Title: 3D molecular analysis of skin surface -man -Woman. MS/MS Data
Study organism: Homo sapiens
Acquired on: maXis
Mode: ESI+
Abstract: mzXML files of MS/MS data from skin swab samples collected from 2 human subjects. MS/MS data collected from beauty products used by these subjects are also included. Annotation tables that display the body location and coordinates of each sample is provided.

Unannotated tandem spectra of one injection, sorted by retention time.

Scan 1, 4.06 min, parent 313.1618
94.1278[65]  109.0578[56]  110.9699[62]  134.1502[71]  145.0970[46]
149.8944[46]  161.0592[48]  161.0920[45]  162.0508[52]  163.1381[53]
200.9847[54]  203.1176[59]  207.1078[50]  207.1364[44]  212.1978[315]
213.2141[91]  221.0284[47]  228.1003[48]  234.0811[62]  242.0892[62]
243.1059[50]  245.1892[54]  248.1334[46]  253.0257[46]  253.0732[62]
253.1903[57]  268.1095[87]  275.1929[46]  276.2019[54]  283.0872[69]
287.1195[56]  293.2121[57]  294.1931[50]  307.1152[52]  311.1684[58]
313.1618[1000]

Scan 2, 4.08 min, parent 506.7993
124.0468[493]  131.9556[636]  133.0759[506]  179.9196[506]  180.0718[610]
211.0095[649]  221.0060[519]  221.1362[571]  234.0872[506]  247.1031[662]
249.1156[571]  267.1490[454]  273.1544[480]  274.1651[714]  307.1641[532]
310.0097[792]  310.2130[623]  319.1157[960]  359.1698[454]  368.7330[519]
389.2448[454]  410.1708[480]  415.0499[545]  417.1405[727]  437.2650[532]
459.2801[493]  465.1142[545]  469.3124[571]  471.3365[468]  482.5886[480]
487.2681[493]  489.2741[558]  490.3575[727]  501.5388[779]  504.7707[532]
505.2790[1000]

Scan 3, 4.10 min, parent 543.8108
97.1227[444]  105.0651[341]  124.0756[421]  155.0968[389]  221.1339[1000]
222.7875[381]  235.1570[373]  240.0898[405]  243.1537[556]  254.1410[437]
267.1489[357]  269.1432[341]  287.1743[373]  307.8234[373]  309.1866[333]
317.6915[484]  325.0871[397]  342.1074[357]  393.2083[373]  402.7162[365]
435.3277[373]  501.0039[405]  505.3742[397]  507.0532[452]  525.2913[524]
525.4829[349]  528.2785[413]  533.8060[508]  538.0845[468]  538.8326[405]
540.0389[381]  541.3378[889]

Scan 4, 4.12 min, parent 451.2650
109.0993[168]  142.9311[160]  155.0942[229]  177.1142[168]  210.1140[299]
227.0852[172]  237.0772[176]  239.0885[176]  251.1264[229]  263.1015[221]
265.7518[238]  293.1663[156]  309.1234[156]  311.8445[217]  322.3906[156]
324.1546[160]  335.1946[164]  336.1896[275]  345.8052[225]  350.1448[180]
363.2047[184]  393.2156[172]  401.0802[156]  401.2276[164]  403.6909[160]
413.1379[188]  413.2470[156]  413.3199[217]  414.1173[209]  433.2596[328]
435.8922[168]  436.2330[160]  449.2493[402]  449.3859[188]  449.4409[250]
451.2600[1000]

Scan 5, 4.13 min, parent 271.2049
78.9622[495]  102.8775[237]  107.0840[392]  119.0814[454]  175.1123[443]
183.1180[381]  197.0205[629]  199.1435[587]  211.0902[134]  211.1278[423]
215.1458[423]  229.1652[381]  229.2104[454]  237.0496[330]  237.1814[392]
240.1143[619]  242.9411[371]  250.1560[402]  253.1921[567]  253.2343[309]
261.0847[381]  269.2312[258]  271.2008[1000]

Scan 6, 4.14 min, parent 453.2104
123.0380[156]  136.0817[109]  140.0381[156]  142.9363[252]  217.1589[156]
235.0929[139]  241.0404[122]  275.1180[122]  329.0315[146]  334.2174[139]
335.1742[208]  336.1922[153]  349.2073[153]  368.1177[160]  375.2076[119]
377.1993[116]  393.2162[129]  394.2389[122]  395.2471[109]  406.0457[119]
407.9849[112]  409.1554[112]  413.1317[139]  413.2514[136]  414.1459[119]
417.2580[133]  423.0340[143]  433.2343[129]  433.2664[156]  438.2431[116]
450.2643[133]  451.1884[201]  451.2751[827]  451.4263[146]  451.5532[177]
453.2075[1000]

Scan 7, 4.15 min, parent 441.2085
99.0404[332]  104.0558[163]  147.0402[141]  173.1298[261]  197.0066[54]
204.0972[234]  212.1267[245]  223.0906[201]  227.1334[201]  261.1041[196]
297.1805[212]  305.0747[217]  340.1262[234]  365.0923[163]  378.9909[174]
380.2316[228]  381.1907[98]  381.2296[163]  387.2604[168]  408.3185[76]
419.1137[179]  423.1363[60]  423.2346[163]  427.2151[174]  432.4715[163]
438.2348[228]  438.2932[179]  439.2298[158]  439.2784[109]  441.2073[1000]

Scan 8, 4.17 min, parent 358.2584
106.0241[289]  117.0660[263]  127.0683[205]  127.1087[218]  160.0781[365]
169.0820[269]  177.0508[276]  192.0909[218]  209.0770[128]  210.0594[289]
214.0237[256]  217.0827[340]  225.7678[212]  238.1818[263]  252.2316[321]
261.9377[32]  267.1066[218]  286.0783[269]  323.1990[289]  327.0708[263]
340.3135[64]  340.7211[83]  343.0651[244]  358.2545[1000]

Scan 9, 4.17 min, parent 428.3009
99.0820[137]  109.1035[96]  129.0479[104]  144.0942[102]  171.0960[102]
200.1053[119]  201.0495[125]  205.9151[113]  209.1202[128]  210.0277[140]
210.0829[104]  211.1713[134]  214.1693[158]  226.0849[93]  227.1274[152]
227.2024[158]  228.1333[99]  237.7888[96]  239.9973[170]  243.1228[149]
245.1437[167]  297.1017[122]  309.0817[164]  340.6660[158]  355.8883[146]
359.2110[116]  361.1750[131]  362.2007[99]  383.1204[125]  383.1827[119]
395.2726[107]  406.9164[107]  413.2120[448]  426.2163[96]  428.2987[1000]

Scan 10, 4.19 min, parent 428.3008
123.0777[76]  125.0906[74]  188.0003[72]  207.1333[64]  214.0410[94]
227.1227[80]  237.0313[70]  243.1211[84]  244.1306[82]  245.1485[102]
260.1434[102]  261.1169[92]  266.0570[88]  274.1252[61]  280.1347[100]
311.1140[84]  320.0973[82]  326.2218[96]  345.1321[74]  346.0756[72]
351.2183[78]  365.3622[94]  367.1599[74]  369.1339[80]  370.3393[70]
374.0711[84]  385.1914[61]  386.1919[68]  391.2021[90]  393.2279[86]
409.2116[178]  411.1906[104]  413.2134[148]  426.1544[86]  426.2489[135]
428.2977[1000]

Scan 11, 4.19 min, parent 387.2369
103.0775[485]  107.0820[728]  137.0538[728]  151.0342[788]  166.0601[470]
171.0152[940]  181.0477[773]  182.0854[515]  189.0852[697]  199.0088[561]
207.0531[712]  207.0818[667]  230.1122[819]  231.0762[637]  235.1416[424]
242.0363[515]  279.1198[637]  285.7618[955]  289.0817[651]  293.0710[394]
308.0956[773]  311.2194[561]  331.2190[606]  342.1146[819]  351.1295[637]
351.6809[485]  355.1039[576]  361.1937[894]  369.0842[455]  369.2525[1000]
371.2230[621]  384.2942[455]  385.1250[621]  385.1920[531]  385.2578[591]
387.2395[894]

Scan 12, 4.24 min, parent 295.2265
99.0782[201]  109.0974[339]  119.0816[253]  124.1178[178]  135.1111[259]
142.1231[236]  149.1352[276]  151.1103[161]  160.1306[1000]  161.1347[264]
163.9997[259]  165.0105[339]  177.1198[230]  180.1386[172]  184.9055[236]
193.1184[270]  196.0889[178]  210.8997[46]  215.0761[75]  215.1900[230]
222.0517[201]  230.0009[184]  243.1369[195]  244.1527[391]  252.9751[149]
260.2080[195]  277.1056[213]  277.1752[293]  277.2094[293]  278.2165[207]
279.1899[247]  279.2199[259]  293.1141[144]  293.1736[270]  293.2043[207]
293.2432[477]

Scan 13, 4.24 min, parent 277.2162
133.0966[482]  145.0994[273]  149.0210[322]  163.1064[259]  164.1017[287]
193.0991[280]  208.0885[301]  209.0484[217]  217.0184[273]  220.0928[245]
225.0957[266]  228.0343[364]  235.1023[266]  236.0033[371]  246.0751[301]
259.2010[140]  265.9243[350]  271.2108[259]  275.1347[238]  275.1810[336]
277.2141[1000]

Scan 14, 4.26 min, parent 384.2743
112.9789[74]  150.1870[125]  175.1074[82]  177.0827[87]  198.0837[71]
208.8614[95]  211.0559[93]  227.1306[84]  230.1488[82]  231.2642[128]
248.0839[78]  254.9477[136]  256.1025[91]  267.1622[93]  275.2041[93]
277.0461[80]  291.1898[91]  293.0817[95]  307.2444[91]  313.2082[74]
319.1122[100]  323.0928[89]  324.9906[91]  325.2052[113]  335.1025[102]
338.6894[134]  351.1161[78]  351.2113[71]  355.1241[95]  355.2582[93]
364.1769[84]  367.2138[82]  367.2557[102]  368.2322[87]  382.1748[95]
384.2756[1000]

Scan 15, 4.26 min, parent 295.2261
109.0950[233]  121.0901[64]  160.1323[1000]  165.1205[198]  175.1100[238]
179.1411[178]  209.1175[178]  212.9741[124]  221.1570[153]  236.0339[40]
247.0907[168]  249.2131[198]  250.2194[149]  257.2493[248]  261.1784[109]
277.2116[218]  278.2033[153]  279.2266[183]  293.1737[139]  293.2378[584]
293.3236[228]

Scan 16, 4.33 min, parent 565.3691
139.0764[322]  189.0961[350]  221.1448[406]  229.8074[420]  263.0692[322]
267.1682[455]  272.7069[308]  283.0801[308]  299.2010[336]  316.9185[266]
319.1082[294]  325.1551[273]  327.1209[343]  329.1360[308]  335.1602[322]
335.6924[308]  339.1358[273]  343.1496[301]  363.1289[413]  385.1249[322]
389.9042[322]  401.2277[308]  421.7004[350]  438.2804[315]  451.2401[280]
452.1494[315]  471.1907[273]  523.1949[280]  536.6263[294]  547.3439[280]
548.3390[287]  562.6536[420]  563.3008[294]  563.3478[1000]  563.5178[385]
565.3660[406]

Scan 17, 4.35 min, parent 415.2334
125.0928[121]  143.0806[127]  151.1076[118]  153.0932[157]  160.0503[124]
161.1044[107]  167.0745[136]  171.0985[115]  179.0449[133]  201.0917[89]
207.0388[189]  210.8214[118]  225.0595[89]  227.1247[198]  228.1271[89]
235.0866[139]  249.1341[121]  325.0725[107]  325.1012[107]  325.2053[148]
336.2468[127]  341.2022[151]  349.1922[101]  350.2231[109]  353.1938[101]
367.2017[118]  372.2412[107]  377.2300[92]  379.2193[112]  380.2431[86]
385.1288[98]  393.1765[115]  413.1581[95]  413.2512[86]  413.3078[228]
415.2308[1000]

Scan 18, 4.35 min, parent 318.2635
90.0674[440]  133.0711[405]  156.1095[422]  175.1255[440]  181.0717[362]
199.1659[336]  211.0266[405]  213.0028[345]  232.8797[379]  236.0916[440]
245.0985[569]  250.1466[396]  252.1682[328]  255.2143[491]  261.0686[448]
261.1393[207]  263.0918[362]  266.9958[371]  271.1357[431]  294.0564[319]
297.1494[457]  302.1963[362]  316.2237[345]  316.3165[276]  318.2618[1000]

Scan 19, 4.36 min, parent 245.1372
151.0024[407]  153.0956[463]  171.1167[380]  176.9977[491]  181.0637[398]
187.1166[1000]  187.2261[306]  189.0714[380]  195.8685[398]  205.1247[361]
226.1625[148]  227.0613[370]  243.1924[93]

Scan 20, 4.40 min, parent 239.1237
155.0175[303]  180.0370[335]  181.0799[59]  195.0673[270]  221.0769[230]
237.2030[408]  239.1210[1000]

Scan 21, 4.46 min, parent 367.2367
95.0433[288]  148.0726[272]  167.0697[344]  252.1401[48]  259.2490[384]
267.1589[264]  278.1103[320]  281.0285[328]  290.0268[416]  292.7376[88]
293.9272[200]  309.0644[384]  310.0903[416]  318.2525[312]  322.0982[216]
341.2395[328]  349.1816[176]  352.2413[208]  353.2243[304]  358.1824[224]
363.9908[120]  364.4352[144]  365.1289[296]  365.1573[80]  365.1963[1000]
365.2223[336]  365.2600[416]  367.2390[304]

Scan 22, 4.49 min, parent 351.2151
110.9991[924]  158.1076[981]  167.1029[847]  192.1046[769]  193.1680[1000]
197.0793[885]  204.1483[346]  211.0932[596]  211.1308[519]  229.8377[712]
232.1606[173]  233.9074[423]  234.1601[327]  291.1494[673]  294.1657[789]
309.1585[635]  322.3658[750]  329.1398[481]  331.1792[731]  337.1343[365]
349.1329[808]  349.1944[808]  349.2288[654]

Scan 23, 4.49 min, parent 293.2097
83.0604[232]  105.9113[95]  107.0799[250]  119.0836[208]  128.0527[226]
134.0994[196]  151.0318[214]  160.1289[1000]  161.1298[232]  179.0982[244]
189.0469[226]  205.0222[262]  220.1103[149]  248.2022[286]  250.0712[250]
250.7167[42]  257.1031[268]  257.1542[220]  274.2208[310]  275.1939[214]
277.2213[286]  278.2129[214]  291.1242[303]  291.1528[196]

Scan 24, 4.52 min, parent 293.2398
102.0838[251]  110.9132[73]  112.0774[296]  138.9029[212]  159.0700[285]
160.1315[1000]  161.1349[257]  163.1444[229]  179.1116[173]  185.1192[262]
205.0650[285]  209.1115[246]  210.1258[50]  211.1742[173]  219.1784[218]
223.0223[190]  224.1381[168]  233.1472[190]  235.0563[162]  235.0838[190]
252.1115[224]  258.8691[196]  273.2132[134]  274.2242[274]  275.1742[162]
277.2133[201]  283.0603[190]  291.1906[218]  293.2440[497]

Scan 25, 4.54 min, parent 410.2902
105.0611[44]  122.9035[46]  126.0609[38]  137.0493[39]  147.0379[38]
150.0577[39]  179.1064[35]  203.1063[42]  203.1999[32]  211.0876[44]
213.0409[39]  221.0859[37]  229.2831[36]  233.0896[51]  240.1609[37]
250.1721[38]  255.7299[38]  274.2442[38]  277.2249[36]  278.1335[47]
307.1989[47]  315.1995[37]  319.9624[44]  334.0795[46]  342.7005[38]
348.0149[44]  349.1518[33]  349.9443[41]  350.2981[35]  357.0872[39]
364.2680[33]  377.6829[35]  386.2119[39]  408.1881[40]  408.2523[51]
410.2907[1000]

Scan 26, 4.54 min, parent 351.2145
96.0997[123]  112.9874[145]  132.0837[120]  139.9228[112]  162.1394[91]
178.9892[138]  179.0292[130]  179.0718[152]  187.1257[69]  190.1020[167]
190.1377[159]  215.9701[43]  249.1062[116]  250.0808[149]  272.1325[152]
304.0504[149]  310.0868[192]  311.0161[40]  331.3353[138]  343.0764[58]
349.1518[163]  349.1941[293]  351.2112[1000]

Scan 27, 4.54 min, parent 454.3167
138.0459[396]  164.1169[330]  175.1468[352]  209.0771[472]  209.1145[428]
211.0905[450]  227.1306[132]  231.1159[176]  251.1898[363]  257.0013[428]
259.0856[165]  284.9654[483]  288.1556[505]  314.1193[396]  327.0818[593]
342.1518[681]  361.0013[483]  370.2287[439]  382.9883[461]  385.2660[494]
401.2283[637]  413.1102[648]  414.2759[374]  416.2914[450]  421.2190[341]
425.6990[483]  435.2408[352]  439.2189[286]  444.7456[681]  451.0674[406]
451.2491[330]  452.2171[561]  452.2828[505]  454.3129[1000]

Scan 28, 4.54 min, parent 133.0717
98.9831[78]  118.0479[69]  119.0533[93]  121.0857[65]  131.0565[99]
133.0729[1000]

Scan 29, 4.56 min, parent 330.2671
149.0550[88]  168.2034[325]  189.1127[513]  199.0175[238]  199.0652[837]
211.1281[363]  214.0587[513]  250.1375[100]  271.1911[763]  272.1850[413]
275.2002[337]  293.2111[475]  296.7761[387]  328.2454[1000]

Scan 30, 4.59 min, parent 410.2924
99.0879[983]  117.0660[649]  117.9591[702]  121.0987[878]  139.0694[948]
144.0989[737]  157.0983[824]  178.9757[298]  229.0900[702]  237.0160[702]
252.7216[509]  288.1520[597]  293.2108[579]  321.2127[544]  323.2203[632]
324.2484[737]  335.1276[895]  351.2189[562]  370.2666[632]  375.2499[333]
390.8205[544]  393.9544[755]  395.2745[667]  406.8320[298]  407.2455[1000]
408.2260[474]

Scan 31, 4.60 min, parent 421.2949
75.0919[35]  194.0874[118]  207.0789[250]  251.0760[271]  267.1618[250]
269.1399[278]  272.1617[146]  277.0987[361]  296.7106[201]  297.1667[174]
298.2002[229]  303.1520[278]  305.1859[320]  313.1920[153]  359.1845[264]
374.6757[340]  379.8708[167]  383.1865[292]  403.2195[146]  405.2280[264]
409.0145[243]  409.2640[243]  418.2545[201]  419.1935[208]  419.2386[1000]
419.2749[264]

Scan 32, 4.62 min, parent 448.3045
120.0868[697]  137.0584[661]  145.0991[750]  158.0975[714]  213.1103[733]
226.1236[857]  240.1821[839]  245.1141[785]  247.1247[625]  264.0934[839]
267.9527[804]  269.2083[750]  271.2038[1000]  273.2296[821]  276.1651[821]
277.0952[911]  277.1284[679]  297.0671[697]  305.1579[982]  307.1461[643]
308.1549[643]  312.2136[750]  337.2510[697]  339.0148[679]  350.1932[697]
355.1451[821]  360.2033[679]  364.2408[714]  389.2757[929]  412.2444[697]
416.1243[804]  430.3054[643]  431.2388[643]  433.3005[804]  445.0766[785]
446.3622[661]

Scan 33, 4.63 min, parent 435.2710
100.0332[204]  171.1011[227]  177.1063[102]  181.9566[244]  184.0754[164]
198.0807[204]  245.1391[187]  270.2445[191]  270.9483[182]  279.0832[120]
281.0749[178]  287.0450[116]  312.2067[173]  333.2104[276]  335.2259[156]
350.1860[213]  379.2001[156]  387.2290[164]  388.2518[129]  389.2484[227]
393.4766[133]  394.2230[209]  401.2717[133]  405.1439[151]  415.2479[151]
417.2620[182]  418.6534[182]  421.3002[182]  427.5236[107]  431.2184[156]
432.2140[236]  433.1214[142]  433.2563[658]  435.2680[1000]

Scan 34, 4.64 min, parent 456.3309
119.0814[106]  127.0772[109]  135.1199[185]  142.9473[91]  151.1052[109]
157.0856[128]  160.0831[94]  171.1897[94]  184.0916[125]  230.0911[149]
231.1731[88]  232.0635[103]  253.2053[115]  259.0533[152]  266.1414[125]
279.0932[149]  284.8878[146]  307.1742[97]  329.1651[143]  352.6781[155]
359.7278[140]  361.1143[97]  397.1643[131]  413.2675[115]  424.2299[119]
426.6928[103]  427.1410[137]  427.2027[137]  435.9423[94]  436.3163[91]
439.0517[109]  439.2393[119]  453.2504[88]  454.2509[100]  454.7345[112]
456.3290[1000]

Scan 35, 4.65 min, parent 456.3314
121.0922[115]  144.0983[124]  184.0755[102]  189.0278[102]  205.1248[102]
217.1179[115]  219.2078[132]  225.1045[93]  230.1637[159]  240.0620[99]
248.0612[135]  253.1838[115]  253.2123[99]  254.2171[129]  255.7775[66]
262.1471[88]  269.1628[93]  280.0649[113]  282.1002[104]  322.1479[110]
351.2184[104]  365.2863[132]  400.1843[132]  403.3434[104]  411.1384[124]
425.6864[85]  436.3165[96]  437.1566[126]  437.2772[143]  439.2144[82]
440.2368[118]  441.2542[115]  453.3099[91]  454.2589[126]  456.3321[1000]

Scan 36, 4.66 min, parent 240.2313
92.0559[137]  119.0815[95]  133.0735[137]  141.0079[124]  142.9474[186]
156.1444[46]  161.9746[75]  163.0630[46]  164.0123[141]  192.1102[180]
199.1662[147]  205.0080[121]  220.0129[101]  221.0798[150]  221.1509[111]
222.1464[124]  233.2930[105]  240.2305[1000]

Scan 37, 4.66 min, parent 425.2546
175.7846[30]  239.0856[169]  251.1644[367]  257.1511[247]  261.2650[169]
271.2466[470]  287.1193[199]  288.1014[217]  297.0056[241]  300.9110[151]
317.1951[84]  329.0894[211]  348.9805[277]  357.1471[229]  358.1444[271]
363.3036[175]  365.0581[265]  365.1342[163]  365.2749[199]  366.2721[78]
372.0917[349]  393.6544[151]  401.0128[145]  401.1562[193]  405.2441[253]
407.2818[163]  408.2704[187]  409.2400[211]  422.2158[229]  423.2180[247]
425.2567[1000]

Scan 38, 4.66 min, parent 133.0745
86.9205[147]  98.0920[221]  108.9830[173]  115.0294[234]  120.8733[151]
133.0728[1000]

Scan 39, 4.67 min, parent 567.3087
94.0370[357]  177.1170[536]  178.0585[384]  186.1766[384]  209.0827[411]
211.1221[402]  239.0271[607]  251.1203[428]  262.2051[330]  271.1155[375]
280.1515[428]  305.1165[411]  313.1851[366]  323.8576[509]  371.1595[375]
375.1806[482]  396.1458[339]  400.4112[375]  413.2393[366]  420.1778[366]
422.2485[384]  431.2050[411]  448.0375[634]  448.7792[464]  474.1920[339]
489.7581[339]  519.1655[339]  527.7846[455]  530.4030[411]  551.2661[491]
551.8540[393]  552.6443[339]  559.2510[384]  562.5784[420]  565.3629[1000]
567.3111[634]

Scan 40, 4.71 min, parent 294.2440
105.0712[292]  132.0789[189]  135.1152[270]  141.0667[195]  160.1324[1000]
161.0615[157]  161.1360[454]  163.1112[238]  171.1377[173]  182.1198[211]
208.9819[146]  212.0679[81]  232.9495[249]  235.9020[195]  249.0996[286]
250.1371[254]  264.9836[162]  265.0840[162]  275.1871[135]  290.9557[65]
294.2407[249]
